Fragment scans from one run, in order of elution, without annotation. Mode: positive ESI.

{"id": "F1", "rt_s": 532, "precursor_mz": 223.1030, "masses": [77.0392,91.0550,93.0727,105.0707,115.0537,117.0056,131.0813,131.0880,149.0973,160.9939], "heights": [0.25,0.87,0.46,0.44,0.26,0.38,0.45,1.00,0.60,0.26]}

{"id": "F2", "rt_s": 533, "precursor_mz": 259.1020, "masses": [129.0705,143.0843,155.0868,156.1016,157.0639,157.0709,157.1035,171.1150,181.1041,199.1117], "heights": [0.27,0.16,1.00,0.10,0.09,0.12,0.35,0.17,0.62,0.66]}

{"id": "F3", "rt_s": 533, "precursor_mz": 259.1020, "masses": [129.0693,143.0867,155.0861,156.0922,157.0653,157.1024,166.0759,171.1184,181.1025,199.1117], "heights": [0.21,0.28,1.00,0.16,0.20,0.39,0.12,0.27,0.80,0.82]}

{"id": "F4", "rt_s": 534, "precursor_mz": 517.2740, "masses": [267.2044,301.1447,349.1231,377.2042,397.1861,417.1188,437.0803,457.2109,473.2763,476.2360], "heights": [0.89,0.94,0.69,0.96,1.00,0.83,0.65,0.75,0.65,0.75]}

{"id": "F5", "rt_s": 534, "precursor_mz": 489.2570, "masses": [69.0734,168.0497,227.0775,291.1501,291.1693,305.1618,367.1372,372.2257,415.0253,449.2041], "heights": [0.34,0.48,0.93,0.44,0.69,0.34,0.33,0.35,0.34,1.00]}

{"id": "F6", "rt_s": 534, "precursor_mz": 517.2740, "masses": [296.8645,303.2418,334.1842,377.1992,409.2568,419.0137,457.2267,461.2184,471.2993,477.1984], "heights": [0.28,0.27,0.32,0.49,0.46,0.44,0.41,0.35,1.00,0.73]}

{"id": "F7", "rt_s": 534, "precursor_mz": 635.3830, "masses": [212.1110,255.2157,367.1729,419.2112,437.9182,515.3277,537.2099,609.3694,617.3170,620.3474], "heights": [0.74,0.78,0.80,0.72,0.63,0.74,0.85,0.83,1.00,0.59]}

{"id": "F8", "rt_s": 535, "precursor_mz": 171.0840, "masses": [115.0550,115.0596,127.0490,127.0573,128.0613,128.0721,129.0683,141.0711,142.0771,156.0930], "heights": [0.25,0.10,0.09,0.09,1.00,0.21,0.11,0.41,0.43,0.11]}

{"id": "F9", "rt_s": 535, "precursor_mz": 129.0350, "masses": [68.9948,79.0499,103.0444,103.0501,115.0539,115.0647,126.0564,127.0527], "heights": [0.48,0.48,0.46,1.00,0.43,0.82,0.98,0.98]}

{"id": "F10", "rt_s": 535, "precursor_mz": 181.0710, "masses": [98.9628,98.9695,115.0586,141.0719,152.0599,152.0673,153.0707,165.0723,166.0799,167.0867], "heights": [0.17,0.04,0.03,0.04,0.03,0.04,0.11,1.00,0.46,0.04]}

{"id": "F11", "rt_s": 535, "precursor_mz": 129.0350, "masses": [71.0702,77.0394,78.0489,78.0533,79.0522,102.0437,102.0485,103.0454,112.1023,127.0610], "heights": [0.30,0.48,0.52,0.72,1.00,0.79,0.35,0.95,0.41,0.62]}

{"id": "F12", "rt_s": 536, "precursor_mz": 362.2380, "masses": [128.0373,191.0874,200.1179,265.1437,281.1559,289.1526,296.8307,305.2100,318.2178,362.2370], "heights": [0.25,0.25,0.36,0.69,0.39,0.42,0.59,1.00,0.31,0.37]}

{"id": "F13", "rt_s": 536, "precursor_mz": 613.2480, "masses": [126.0064,135.1245,139.0136,147.0695,226.0602,439.2424,498.2862,521.2876,533.2528,594.3546], "heights": [0.19,0.12,0.14,0.12,1.00,0.31,0.17,0.25,0.18,0.44]}

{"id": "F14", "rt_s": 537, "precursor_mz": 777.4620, "masses": [265.1702,437.2107,509.9542,695.4653,710.8347,718.7010,735.3907,746.3880,761.1786,777.4679], "heights": [0.09,0.14,0.06,0.06,0.06,0.10,0.07,0.06,0.38,1.00]}

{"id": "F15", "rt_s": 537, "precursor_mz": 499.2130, "masses": [180.1334,279.1013,314.2485,416.9732,417.1797,433.0468,462.3298,463.3655,493.4352,499.2115], "heights": [0.20,0.72,0.19,0.25,0.21,0.35,0.45,0.21,0.41,1.00]}

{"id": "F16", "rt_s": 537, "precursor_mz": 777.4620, "masses": [117.0914,169.9887,335.1270,354.2214,385.3831,553.3418,646.9113,649.2870,731.1595,764.8193], "heights": [0.46,0.64,0.52,0.26,1.00,0.27,0.68,0.27,0.28,0.27]}

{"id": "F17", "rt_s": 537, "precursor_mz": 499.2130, "masses": [319.2273,337.1392,371.8572,373.1573,420.8286,421.6935,439.2424,441.2384,481.2960,482.2746], "heights": [0.67,0.61,0.67,0.71,0.78,0.90,0.98,1.00,0.65,0.67]}

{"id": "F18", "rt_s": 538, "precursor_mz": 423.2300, "masses": [127.0810,210.1455,235.1274,254.1283,298.1464,301.1630,305.2199,324.1088,383.1966,423.2244], "heights": [0.29,0.28,0.36,0.44,0.59,0.32,1.00,0.26,0.47,0.70]}

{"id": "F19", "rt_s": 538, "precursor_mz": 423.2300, "masses": [133.0863,217.0593,244.1112,249.1124,262.2033,283.2204,297.1801,311.3088,324.2107,350.2589], "heights": [0.59,0.43,0.34,0.37,0.35,0.63,0.54,1.00,0.37,0.43]}

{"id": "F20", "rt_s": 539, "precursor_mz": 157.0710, "masses": [115.0554,116.0578,116.0665,128.0626,129.0718,141.0680,141.0775,142.0670,142.0781,143.0827], "heights": [0.47,0.08,0.05,0.33,0.08,1.00,0.41,0.11,0.71,0.10]}

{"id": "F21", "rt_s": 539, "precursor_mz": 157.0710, "masses": [91.0628,115.0551,116.0574,127.0550,128.0615,128.0710,129.0630,129.0690,141.0708,142.0777], "heights": [0.04,0.21,0.03,0.05,0.21,0.04,0.03,0.08,1.00,0.58]}

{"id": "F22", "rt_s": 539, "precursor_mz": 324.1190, "masses": [140.0362,143.0871,156.0485,156.0554,158.0505,172.0653,205.1622,206.0753,211.0482,241.1240], "heights": [0.10,0.11,0.36,0.14,0.09,1.00,0.11,0.09,0.13,0.13]}

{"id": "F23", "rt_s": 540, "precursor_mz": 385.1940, "masses": [121.1040,187.1496,205.1609,206.1610,215.1451,233.1545,233.1698,234.1557,265.1835,266.1854], "heights": [0.06,0.09,0.80,0.09,0.18,1.00,0.13,0.09,0.20,0.06]}

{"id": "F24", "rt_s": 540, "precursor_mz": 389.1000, "masses": [114.9683,172.0054,173.0162,185.0150,195.0372,271.0513,272.0547,272.0662,283.1440,315.0945], "heights": [0.05,1.00,0.08,0.45,0.06,0.35,0.24,0.23,0.06,0.16]}

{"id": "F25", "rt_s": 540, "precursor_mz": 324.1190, "masses": [126.0405,140.0358,156.0521,172.0639,185.1325,206.0805,211.0461,213.1285,243.0701,249.0949], "heights": [0.06,0.07,0.48,1.00,0.07,0.10,0.07,0.12,0.11,0.12]}

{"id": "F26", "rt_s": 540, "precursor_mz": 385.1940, "masses": [121.1064,163.1151,177.1616,205.1604,215.1487,233.1541,233.1643,234.1566,261.1535,265.1833], "heights": [0.07,0.10,0.09,0.98,0.17,1.00,0.35,0.08,0.12,0.18]}

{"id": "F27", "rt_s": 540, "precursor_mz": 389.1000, "masses": [114.9708,172.0050,173.0114,184.0111,185.0152,271.0493,272.0572,273.0595,277.0692,315.0932], "heights": [0.09,1.00,0.17,0.11,0.51,0.32,0.55,0.07,0.05,0.09]}

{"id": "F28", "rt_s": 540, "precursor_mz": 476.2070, "masses": [172.0645,222.0937,249.0959,265.1107,292.1225,293.1335,308.1355,309.1368,324.1483,325.1541], "heights": [0.14,0.05,0.14,0.11,0.48,0.04,1.00,0.10,0.95,0.16]}

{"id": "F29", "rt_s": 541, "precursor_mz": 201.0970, "masses": [91.0554,115.0543,117.0711,128.0611,129.0735,131.0854,141.0719,145.0649,155.0863,168.0942], "heights": [0.29,0.26,0.99,0.19,0.29,1.00,0.54,0.23,0.54,0.34]}

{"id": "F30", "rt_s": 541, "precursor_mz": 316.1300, "masses": [143.0868,148.0629,149.0700,164.0751,197.0786,213.1342,217.0841,227.0966,265.1126,297.1423], "heights": [0.53,0.72,0.50,1.00,0.47,0.44,0.42,0.35,0.45,0.39]}

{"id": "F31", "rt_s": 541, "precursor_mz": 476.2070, "masses": [172.0642,222.0943,249.0955,265.1096,292.1218,308.1357,309.1392,324.1481,324.6512,325.1491], "heights": [0.17,0.06,0.14,0.12,0.25,0.81,0.09,1.00,0.45,0.08]}

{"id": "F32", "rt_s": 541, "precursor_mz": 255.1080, "masses": [115.0535,153.0702,165.0715,165.0801,166.0761,167.0840,168.0863,180.0988,181.1013,195.1204], "heights": [0.16,0.17,0.67,0.23,0.16,1.00,0.14,0.40,0.15,0.63]}

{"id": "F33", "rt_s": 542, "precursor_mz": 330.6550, "masses": [91.0538,203.1477,233.0964,234.0937,240.2696,241.1221,289.1548,289.1670,290.1625,326.3910], "heights": [0.28,0.12,0.33,0.12,0.12,0.12,1.00,0.38,0.30,0.11]}

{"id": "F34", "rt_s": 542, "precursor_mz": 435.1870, "masses": [115.0757,146.9819,203.0447,221.0554,321.1442,322.1478], "heights": [0.11,0.33,0.09,0.16,1.00,0.10]}

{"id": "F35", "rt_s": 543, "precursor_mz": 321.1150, "masses": [129.0717,143.0854,143.0932,146.9801,146.9866,157.1090,185.0961,185.1046,189.1269,221.0593], "heights": [1.00,0.36,0.25,0.19,0.33,0.09,0.14,0.11,0.08,0.12]}

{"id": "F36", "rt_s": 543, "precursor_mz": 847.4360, "masses": [321.1439,322.1508,435.2122,436.2145,436.2304], "heights": [0.22,0.02,1.00,0.11,0.04]}

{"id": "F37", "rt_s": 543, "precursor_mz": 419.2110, "masses": [115.0772,125.1135,131.0068,205.0819,231.1022,251.1714,271.1809,305.1716,306.1723,337.1129], "heights": [0.16,0.08,0.11,0.61,0.04,0.04,0.03,1.00,0.05,0.04]}

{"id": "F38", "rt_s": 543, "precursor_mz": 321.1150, "masses": [127.1001,129.0702,129.0773,143.0871,146.9818,157.0973,162.9484,185.1097,221.0519,221.0695], "heights": [0.06,1.00,0.27,0.18,0.40,0.07,0.06,0.06,0.17,0.15]}

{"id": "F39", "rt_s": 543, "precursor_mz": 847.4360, "masses": [321.1446,322.1573,435.2113,436.2154,847.4459], "heights": [0.25,0.01,1.00,0.13,0.02]}

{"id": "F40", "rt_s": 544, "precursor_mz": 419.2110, "masses": [115.0753,125.1135,131.0915,205.0760,205.0848,303.1897,305.1711,306.1694,306.1829,337.1492], "heights": [0.27,0.13,0.06,0.23,0.32,0.06,1.00,0.07,0.10,0.07]}

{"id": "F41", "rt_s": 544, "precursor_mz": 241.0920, "masses": [91.0547,105.0728,128.0630,129.0695,143.0855,157.0648,171.0801,171.0885,172.0876,185.1338], "heights": [1.00,0.35,0.52,0.50,0.77,0.19,0.48,0.19,0.23,0.50]}

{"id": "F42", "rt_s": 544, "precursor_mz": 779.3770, "masses": [157.0292,367.1529,435.2107,436.2075,436.2258,437.2227,459.9020,481.2036,515.8463,738.9614], "heights": [0.09,0.38,1.00,0.30,0.05,0.06,0.05,0.06,0.05,0.06]}

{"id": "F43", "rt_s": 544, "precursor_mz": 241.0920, "masses": [91.0551,105.0708,128.0618,129.0710,143.0863,157.1021,165.0734,171.0811,185.1341,213.1298], "heights": [1.00,0.45,0.59,0.54,0.82,0.15,0.15,0.49,0.39,0.15]}

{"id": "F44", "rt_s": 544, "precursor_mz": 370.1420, "masses": [136.1253,139.0783,173.0273,189.0146,191.1462,201.1362,209.1286,219.1382,288.0928,289.0968], "heights": [0.10,0.28,0.11,0.31,0.11,0.11,0.13,0.21,1.00,0.17]}

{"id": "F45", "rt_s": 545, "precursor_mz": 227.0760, "masses": [91.0542,128.0631,129.0690,141.0719,143.0869,165.0681,166.0798,171.1162,181.1046,199.1138], "heights": [0.36,0.58,0.57,0.21,1.00,0.21,0.44,0.45,0.23,0.21]}

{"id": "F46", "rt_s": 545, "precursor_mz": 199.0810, "masses": [91.0573,128.0620,128.0695,129.0698,141.0713,142.0755,142.0848,143.0854,155.0892,157.1046], "heights": [0.23,1.00,0.24,0.79,0.37,0.51,0.28,0.60,0.20,0.23]}

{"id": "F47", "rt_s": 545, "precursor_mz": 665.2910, "masses": [321.1109,361.1358,362.1534,367.1576,368.2086,497.1118,508.9283,588.5254,617.7042,645.9677], "heights": [0.07,1.00,0.07,0.15,0.08,0.08,0.10,0.14,0.08,0.09]}

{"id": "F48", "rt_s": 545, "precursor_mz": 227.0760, "masses": [91.0551,128.0633,129.0703,143.0859,158.0745,165.0728,166.0775,167.0838,171.0812,171.1181], "heights": [0.40,0.72,0.79,1.00,0.38,0.36,0.44,0.18,0.29,0.55]}

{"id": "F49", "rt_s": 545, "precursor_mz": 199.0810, "masses": [91.0546,128.0631,129.0701,141.0718,142.0780,143.0866,157.1035,158.0730,165.0704,166.0759], "heights": [0.17,1.00,0.58,0.36,0.41,0.48,0.31,0.19,0.16,0.15]}

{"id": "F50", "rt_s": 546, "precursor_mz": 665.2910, "masses": [201.1272,359.2354,361.1245,361.1376,362.1445,367.1550,436.2495,477.0662,577.2540,625.2584], "heights": [0.50,0.41,0.60,0.75,0.49,0.59,1.00,0.41,0.45,0.50]}

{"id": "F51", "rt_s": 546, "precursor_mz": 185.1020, "masses": [91.0558,115.0550,128.0626,129.0713,141.0711,142.0779,143.0846,155.0864,156.0939,157.1014], "heights": [0.39,0.13,0.56,0.28,0.90,1.00,0.25,0.26,0.29,0.20]}

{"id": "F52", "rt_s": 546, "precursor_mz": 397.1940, "masses": [101.0496,105.0724,135.0271,160.9962,209.0634,309.1751,323.1504,357.1035,357.1484,358.2310], "heights": [0.07,0.07,0.06,0.06,0.07,0.07,0.07,0.10,1.00,0.09]}

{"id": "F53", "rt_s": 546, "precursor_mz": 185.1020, "masses": [91.0549,128.0637,129.0702,141.0712,142.0775,143.0852,155.0888,156.0905,156.0990,157.1033], "heights": [0.27,0.59,0.37,0.96,1.00,0.23,0.32,0.16,0.18,0.11]}

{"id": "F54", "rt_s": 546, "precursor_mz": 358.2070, "masses": [159.1207,192.1493,220.1520,249.1412,274.1803,302.1597,302.1743,303.1723,318.2400,340.3110], "heights": [0.20,0.19,0.25,0.23,0.20,0.24,1.00,0.45,0.28,0.42]}

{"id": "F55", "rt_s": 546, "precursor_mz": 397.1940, "masses": [171.1152,194.1156,213.1354,227.1130,256.1074,289.2256,357.1468,357.1683,357.1982,397.1920], "heights": [0.08,0.07,0.14,0.08,0.09,0.07,1.00,0.12,0.08,0.09]}

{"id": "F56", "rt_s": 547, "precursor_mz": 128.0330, "masses": [77.0402,77.0452,78.0467,101.0407,102.0465,102.0551,103.0504,126.0481], "heights": [0.03,0.02,0.15,0.03,1.00,0.15,0.08,0.14]}

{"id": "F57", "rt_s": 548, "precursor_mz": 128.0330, "masses": [76.0306,77.0408,78.0464,101.0350,101.0460,102.0468,103.0501,126.0475], "heights": [0.03,0.05,0.12,0.02,0.04,1.00,0.07,0.13]}

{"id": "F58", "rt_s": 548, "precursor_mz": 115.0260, "masses": [62.0157,63.0209,63.0273,65.0369,75.0082,75.0135,75.0249,89.0372,89.0433,113.0391], "heights": [0.09,0.11,0.32,0.12,0.09,0.10,0.19,0.78,1.00,0.10]}

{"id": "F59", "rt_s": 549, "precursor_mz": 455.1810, "masses": [166.0634,212.2453,326.1816,357.1637,379.1589,383.1976,383.2081,384.2130,384.2775,415.2080], "heights": [0.11,0.11,0.14,0.20,0.10,0.35,1.00,0.23,0.11,0.48]}

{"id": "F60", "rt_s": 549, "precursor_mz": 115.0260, "masses": [62.0214,65.0388,73.0085,73.0142,74.0156,87.0211,89.0314,89.0390], "heights": [0.20,0.17,0.15,0.36,0.13,0.17,0.26,1.00]}

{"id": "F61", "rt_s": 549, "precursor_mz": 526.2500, "masses": [110.0359,123.0432,138.0665,210.0855,210.0976,211.0909,212.1012,309.1306,310.1347,312.1561], "heights": [0.33,0.10,0.15,1.00,0.21,0.47,0.08,0.11,0.11,0.12]}

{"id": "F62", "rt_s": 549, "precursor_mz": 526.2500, "masses": [110.0357,123.0431,138.0628,210.0875,211.0851,211.0947,309.1343,310.1328,311.1473,312.1511], "heights": [0.11,0.13,0.08,1.00,0.13,0.50,0.10,0.11,0.12,0.08]}

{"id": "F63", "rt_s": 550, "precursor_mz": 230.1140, "masses": [91.0626,121.0978,123.0159,128.0686,129.0712,143.0811,145.0953,148.0825,161.0982,189.1193], "heights": [0.08,0.08,0.08,0.18,1.00,0.12,0.13,0.09,0.08,0.08]}

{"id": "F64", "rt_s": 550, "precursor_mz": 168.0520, "masses": [96.0496,126.0475,127.0532,127.0641,128.0563,128.0654,141.0727,152.0674,153.0552,154.0770], "heights": [0.05,0.07,1.00,0.27,0.04,0.04,0.06,0.04,0.04,0.08]}

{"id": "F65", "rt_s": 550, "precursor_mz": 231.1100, "masses": [127.0533,128.0593,128.0678,129.0716,129.0815,142.0763,143.0852,144.0991,168.9257,215.0976], "heights": [0.05,0.14,0.22,1.00,0.14,0.14,0.13,0.04,0.07,0.05]}

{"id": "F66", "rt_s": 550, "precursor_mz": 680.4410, "masses": [273.0766,443.2597,463.1371,481.1683,484.1826,591.2911,594.2765,639.3364,648.3309,680.4467], "heights": [0.10,0.33,0.11,0.10,0.10,0.11,0.09,0.09,0.14,1.00]}

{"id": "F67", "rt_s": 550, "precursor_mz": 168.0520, "masses": [68.0469,75.0197,77.0382,101.0403,126.0470,127.0549,128.0623,141.0708,153.0736,166.0742], "heights": [0.03,0.03,0.02,0.04,0.07,1.00,0.09,0.04,0.13,0.04]}

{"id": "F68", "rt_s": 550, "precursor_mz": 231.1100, "masses": [103.0687,105.0735,118.0316,127.0569,128.0669,128.0802,129.0698,130.0706,142.0782,157.0949], "heights": [0.05,0.05,0.05,0.06,0.17,0.08,1.00,0.10,0.17,0.06]}

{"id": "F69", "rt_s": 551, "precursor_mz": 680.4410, "masses": [319.2143,500.3402,507.3079,510.2852,522.2673,619.1440,623.3801,637.8735,639.3295,671.3685], "heights": [0.29,0.24,0.38,0.26,0.40,0.28,0.27,0.44,1.00,0.49]}

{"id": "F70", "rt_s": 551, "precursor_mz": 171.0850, "masses": [91.0568,115.0602,127.0591,127.0647,128.0643,129.0657,129.0728,141.0699,142.0760,143.0827], "heights": [0.11,0.10,0.07,0.08,1.00,0.21,0.06,0.14,0.07,0.11]}

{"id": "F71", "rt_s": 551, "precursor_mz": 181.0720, "masses": [98.9585,98.9652,141.0709,152.0640,153.0691,153.0841,165.0705,165.0793,166.0772,167.0916], "heights": [0.45,0.72,0.11,0.21,0.09,0.10,1.00,0.32,0.86,0.12]}

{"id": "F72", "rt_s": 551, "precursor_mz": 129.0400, "masses": [68.9928,77.0424,78.0514,91.0498,95.9529,102.0455,103.0529,103.0572,122.9627,127.0511], "heights": [0.20,0.47,0.20,0.25,0.58,0.76,1.00,0.43,0.24,0.77]}

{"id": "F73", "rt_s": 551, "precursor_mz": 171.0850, "masses": [91.0585,115.0514,127.0486,128.0623,129.0701,141.0702,141.0794,142.0710,143.0855,156.0991], "heights": [0.05,0.05,0.15,1.00,0.06,0.30,0.10,0.06,0.05,0.04]}

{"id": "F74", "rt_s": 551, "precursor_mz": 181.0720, "masses": [84.9561,98.9593,98.9658,98.9904,152.0552,152.0658,153.0711,165.0666,165.0724,166.0789], "heights": [0.10,0.38,0.89,0.13,0.13,0.18,0.13,0.53,0.35,1.00]}

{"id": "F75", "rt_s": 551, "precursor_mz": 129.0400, "masses": [76.0287,77.9423,78.0510,81.9353,103.0534,112.0982,122.9615,127.0558], "heights": [0.11,0.12,0.12,0.11,0.27,0.36,0.11,1.00]}

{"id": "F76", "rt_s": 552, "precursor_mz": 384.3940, "masses": [107.0846,133.1009,135.1186,149.0992,191.1451,217.8998,219.1415,261.1901,343.2318,367.3267], "heights": [0.20,0.19,0.20,0.20,1.00,0.16,0.43,0.17,0.28,0.15]}

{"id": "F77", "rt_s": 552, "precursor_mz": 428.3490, "masses": [179.0747,198.0434,199.1543,259.1335,263.1471,277.1169,309.2737,309.2867,310.2847,312.1609], "heights": [0.08,0.09,0.10,0.19,0.09,0.09,0.72,1.00,0.23,0.19]}

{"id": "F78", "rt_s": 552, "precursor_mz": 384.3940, "masses": [173.1297,191.1440,191.1537,197.1407,205.1257,219.1389,220.1550,251.1674,279.1584,343.2292], "heights": [0.13,0.56,0.19,0.12,0.21,1.00,0.23,0.13,0.14,0.12]}

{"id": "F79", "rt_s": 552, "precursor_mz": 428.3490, "masses": [219.1456,261.1763,263.1417,264.1027,273.0477,309.1560,309.2790,310.2820,389.2881,411.2228], "heights": [0.04,0.03,0.03,0.03,0.03,0.05,1.00,0.19,0.03,0.03]}

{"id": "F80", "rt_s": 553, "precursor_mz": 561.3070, "masses": [265.1007,336.0896,347.1116,361.2017,393.1632,439.1099,459.2276,540.0069,544.2946,551.2361], "heights": [0.21,0.23,0.27,0.26,0.20,0.21,0.22,1.00,0.42,0.28]}

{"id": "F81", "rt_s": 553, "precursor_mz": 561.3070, "masses": [199.1293,301.1276,334.1743,342.9782,398.8089,413.3080,441.2498,517.3411,520.2260,520.2563], "heights": [0.53,0.56,0.58,1.00,0.60,0.56,0.82,0.58,0.58,0.78]}

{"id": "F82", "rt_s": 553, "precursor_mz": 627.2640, "masses": [241.1095,283.0304,312.9020,357.1541,427.2867,458.0333,509.4913,515.2915,573.2549,607.6874], "heights": [0.50,0.47,1.00,0.63,0.65,0.48,0.45,0.48,0.52,0.78]}

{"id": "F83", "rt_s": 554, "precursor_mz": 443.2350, "masses": [259.1778,287.1666,287.1760,291.2071,315.1141,319.1895,319.2013,347.1824,387.2004,402.2126], "heights": [0.71,0.71,0.40,0.47,0.72,1.00,0.49,0.58,0.60,0.45]}

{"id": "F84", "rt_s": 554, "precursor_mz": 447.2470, "masses": [248.1040,251.1687,261.1284,277.1678,291.2404,309.1563,363.1973,419.2198,429.2728,447.2459], "heights": [0.40,0.32,0.44,0.29,0.28,0.95,0.44,0.34,0.39,1.00]}

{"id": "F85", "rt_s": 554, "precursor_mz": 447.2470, "masses": [91.0540,137.9678,147.0750,213.1364,266.1884,336.2208,366.1092,389.1917,406.1244,407.1927], "heights": [0.58,0.47,1.00,0.78,0.47,0.53,0.60,0.51,0.85,0.78]}

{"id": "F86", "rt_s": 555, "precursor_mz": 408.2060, "masses": [209.0992,221.1271,249.1279,253.1232,254.1379,259.1113,267.1371,277.1251,278.1309,299.1711], "heights": [0.10,0.13,0.54,0.17,0.11,0.09,0.10,1.00,0.35,0.08]}

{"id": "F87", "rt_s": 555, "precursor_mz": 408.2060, "masses": [221.1033,221.1362,225.1288,229.1265,249.1189,249.1344,253.1244,267.1372,277.1257,278.1202], "heights": [0.09,0.11,0.10,0.11,0.11,0.35,0.17,0.21,1.00,0.12]}

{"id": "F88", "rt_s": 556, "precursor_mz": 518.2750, "masses": [257.1178,289.1412,303.1575,317.1351,317.1521,331.1497,335.1865,363.1814,364.1888,377.1978], "heights": [0.23,0.39,0.39,0.21,0.08,0.23,0.29,1.00,0.14,0.11]}

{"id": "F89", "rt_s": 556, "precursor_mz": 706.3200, "masses": [69.0357,155.0717,155.0794,156.0742,241.1103,259.1154,327.1426,345.1561,373.1161,413.1787], "heights": [0.09,1.00,0.40,0.12,0.27,0.10,0.26,0.12,0.37,0.10]}

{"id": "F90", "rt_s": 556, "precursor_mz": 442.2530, "masses": [135.0820,189.0184,235.1417,291.1969,296.1988,301.2034,309.1608,319.1922,347.1953,347.7270], "heights": [0.45,0.94,0.45,0.45,1.00,0.49,0.50,0.62,0.59,0.50]}

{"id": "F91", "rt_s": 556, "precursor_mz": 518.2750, "masses": [257.1182,289.1501,303.1570,303.1711,317.1415,331.1555,335.1874,363.1802,364.1792,364.1951], "heights": [0.20,0.20,0.43,0.31,0.34,0.26,0.29,1.00,0.12,0.16]}

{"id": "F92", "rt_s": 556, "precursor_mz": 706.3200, "masses": [69.0349,155.0714,156.0749,241.1105,259.1247,357.1458,373.1230,413.1990,431.1938,647.3595], "heights": [0.18,0.95,0.25,0.42,0.21,0.18,1.00,0.22,0.55,0.19]}

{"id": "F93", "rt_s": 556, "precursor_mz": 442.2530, "masses": [189.0250,230.1299,259.1758,260.1445,273.1645,276.1656,317.1470,319.1980,347.1863,360.1565], "heights": [0.35,0.39,0.51,0.55,0.55,0.48,1.00,0.46,0.92,0.40]}

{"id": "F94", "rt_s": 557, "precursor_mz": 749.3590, "masses": [357.1583,358.1588,415.2081,416.2159,417.2181,669.3247,691.2977,691.3318,709.3291,744.4269], "heights": [0.13,0.04,1.00,0.22,0.05,0.05,0.13,0.07,0.06,0.07]}

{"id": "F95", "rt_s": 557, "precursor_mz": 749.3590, "masses": [357.1471,358.1515,415.2100,416.2129,580.9152,669.3077,669.3330,691.3088,731.3914,743.7170], "heights": [0.16,0.11,1.00,0.40,0.05,0.08,0.08,0.19,0.07,0.07]}

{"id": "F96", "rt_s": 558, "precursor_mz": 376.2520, "masses": [118.0475,157.0316,189.1730,191.1078,216.1815,238.1844,302.1787,320.1490,331.2052,333.2312], "heights": [0.71,0.73,1.00,0.94,0.79,0.73,0.79,0.85,0.79,0.75]}

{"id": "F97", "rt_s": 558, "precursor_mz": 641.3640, "masses": [353.1651,357.1463,363.1656,449.1247,496.5549,508.0384,559.3589,592.3826,595.4150,601.3457], "heights": [0.18,0.27,0.36,0.18,0.23,0.17,0.18,0.18,0.21,1.00]}

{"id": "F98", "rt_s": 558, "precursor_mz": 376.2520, "masses": [229.1283,232.2019,239.1046,241.1525,242.0819,267.0731,286.1922,302.0849,336.1690,337.1803], "heights": [0.42,0.52,0.47,0.50,0.44,0.55,1.00,0.62,0.69,0.55]}

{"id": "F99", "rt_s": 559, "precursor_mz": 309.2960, "masses": [107.0813,115.0606,142.0073,157.9006,161.0995,175.1447,233.1943,254.1186,264.1878,269.2147], "heights": [0.78,0.64,0.72,0.67,1.00,0.64,0.64,0.64,1.00,0.67]}

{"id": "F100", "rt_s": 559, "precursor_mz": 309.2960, "masses": [83.0562,121.1033,123.1233,145.0737,147.1130,157.1110,190.1352,222.9280,223.1212,227.0243], "heights": [0.59,0.38,0.78,0.48,0.49,1.00,0.58,0.45,0.56,0.47]}

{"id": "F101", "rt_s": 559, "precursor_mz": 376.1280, "masses": [168.1024,230.0971,276.0942,276.1079,277.1108,302.0845,303.0935,320.0939,335.2153,359.2803], "heights": [0.09,0.24,0.34,0.39,0.09,1.00,0.18,1.00,0.11,0.11]}

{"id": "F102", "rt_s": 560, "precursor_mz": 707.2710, "masses": [201.1038,373.1215,374.1231,496.2611,511.6574,587.3893,649.3742,667.3324,667.3569,689.4510], "heights": [0.41,1.00,0.17,0.19,0.21,0.16,0.16,0.14,0.16,0.15]}

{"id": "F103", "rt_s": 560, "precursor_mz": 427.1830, "masses": [109.1097,123.0415,181.0544,187.1258,210.0911,229.1262,257.1219,274.1397,303.1599,309.2794], "heights": [0.44,0.79,0.42,0.46,1.00,0.80,0.41,0.48,0.48,0.40]}

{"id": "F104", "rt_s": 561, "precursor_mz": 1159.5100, "masses": [878.9395,888.9940,911.3683,926.1691,992.0314,998.9092,1002.0667,1024.0208,1056.4856,1103.8625], "heights": [0.76,0.73,0.90,0.73,0.59,0.71,1.00,0.59,0.66,0.78]}

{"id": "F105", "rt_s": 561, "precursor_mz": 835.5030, "masses": [207.1127,213.2464,432.7528,514.2413,643.9909,660.6778,754.9205,795.1761,796.2578,835.5087], "heights": [0.06,0.05,0.05,0.10,0.08,0.11,0.06,0.06,0.04,1.00]}

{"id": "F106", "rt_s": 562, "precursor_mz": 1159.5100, "masses": [837.3921,875.8276,900.9271,1055.8293,1056.8326,1087.0817,1097.3350,1119.8757,1148.5880,1159.5153], "heights": [0.25,0.17,0.16,0.28,0.15,0.22,0.24,0.24,0.16,1.00]}

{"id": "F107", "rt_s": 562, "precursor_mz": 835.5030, "masses": [317.2657,559.3770,630.3098,664.9582,668.6722,725.0584,794.0161,826.4559,827.1895,835.5145], "heights": [0.08,0.07,0.10,0.06,0.10,0.07,0.07,0.08,0.07,1.00]}

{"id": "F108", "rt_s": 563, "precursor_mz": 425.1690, "masses": [100.1213,179.1696,313.1865,339.1975,357.1362,357.1506,379.2086,385.1870,397.2473,425.1700], "heights": [0.40,0.33,0.36,0.40,0.38,1.00,0.57,0.38,0.59,0.50]}

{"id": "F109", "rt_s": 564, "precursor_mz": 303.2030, "masses": [81.0700,109.1040,123.1194,133.1122,149.1344,189.1319,257.2290,261.1548,285.2233,286.2263], "heights": [0.14,0.07,1.00,0.06,0.05,0.11,0.16,0.05,0.67,0.09]}

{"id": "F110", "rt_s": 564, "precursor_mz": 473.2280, "masses": [201.1312,282.1612,332.3064,351.1280,352.1277,357.1437,369.1497,415.2146,436.3885,455.3084], "heights": [0.03,0.03,0.04,1.00,0.04,0.05,0.03,0.09,0.03,0.02]}

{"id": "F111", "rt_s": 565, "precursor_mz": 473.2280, "masses": [87.0476,243.1021,249.1971,311.2126,351.1331,362.8546,366.7736,415.2070,420.0232,438.7940], "heights": [0.06,0.04,0.04,0.03,1.00,0.04,0.03,0.03,0.04,0.04]}

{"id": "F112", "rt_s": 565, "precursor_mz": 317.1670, "masses": [111.0424,111.0492,111.0558,113.0608,127.0747,137.0670,155.0690,155.0778,173.0808,187.1592], "heights": [0.19,0.16,0.05,0.08,0.20,0.05,1.00,0.33,0.04,0.05]}

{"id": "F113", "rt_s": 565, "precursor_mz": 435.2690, "masses": [89.0611,101.1015,107.0700,111.0435,145.1203,155.0702,163.1350,173.0834,317.1985,435.2634], "heights": [0.26,0.10,0.12,0.08,0.11,1.00,0.17,0.08,0.08,0.26]}

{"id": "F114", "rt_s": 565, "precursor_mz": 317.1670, "masses": [69.0358,83.0512,111.0468,113.0592,127.0760,127.0859,155.0726,156.0738,173.0802,173.0887], "heights": [0.04,0.15,0.16,0.08,0.15,0.03,1.00,0.08,0.07,0.08]}

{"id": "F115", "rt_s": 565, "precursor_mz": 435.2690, "masses": [89.0603,107.0697,111.0434,145.1237,155.0714,163.1312,173.0832,217.1057,261.1370,435.2625], "heights": [0.41,0.17,0.16,0.21,1.00,0.28,0.17,0.12,0.09,0.25]}

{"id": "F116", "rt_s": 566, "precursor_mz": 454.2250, "masses": [138.0615,138.0687,139.0684,164.1387,237.1096,237.1230,238.1124,239.1224,239.1312,240.1285], "heights": [0.71,0.81,0.56,0.29,0.48,0.39,0.31,0.37,0.70,1.00]}

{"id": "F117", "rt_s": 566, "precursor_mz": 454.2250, "masses": [138.0673,139.0694,156.0755,237.1167,237.1315,238.1116,238.1255,239.1253,240.1278,263.1418], "heights": [1.00,0.33,0.07,0.12,0.09,0.32,0.09,0.36,0.17,0.07]}

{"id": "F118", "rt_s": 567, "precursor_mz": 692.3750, "masses": [519.2624,551.2921,552.2791,552.2951,583.3094,615.3484,616.3465,643.3336,644.3312,651.0965], "heights": [0.25,1.00,0.27,0.67,0.31,0.22,0.18,0.47,0.22,0.18]}

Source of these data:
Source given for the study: cover crops
Preparation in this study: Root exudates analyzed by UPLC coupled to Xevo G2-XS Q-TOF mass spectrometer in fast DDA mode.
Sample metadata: material: root exudate
Project: CoverCrop RootExudates LCMS/MS DDA
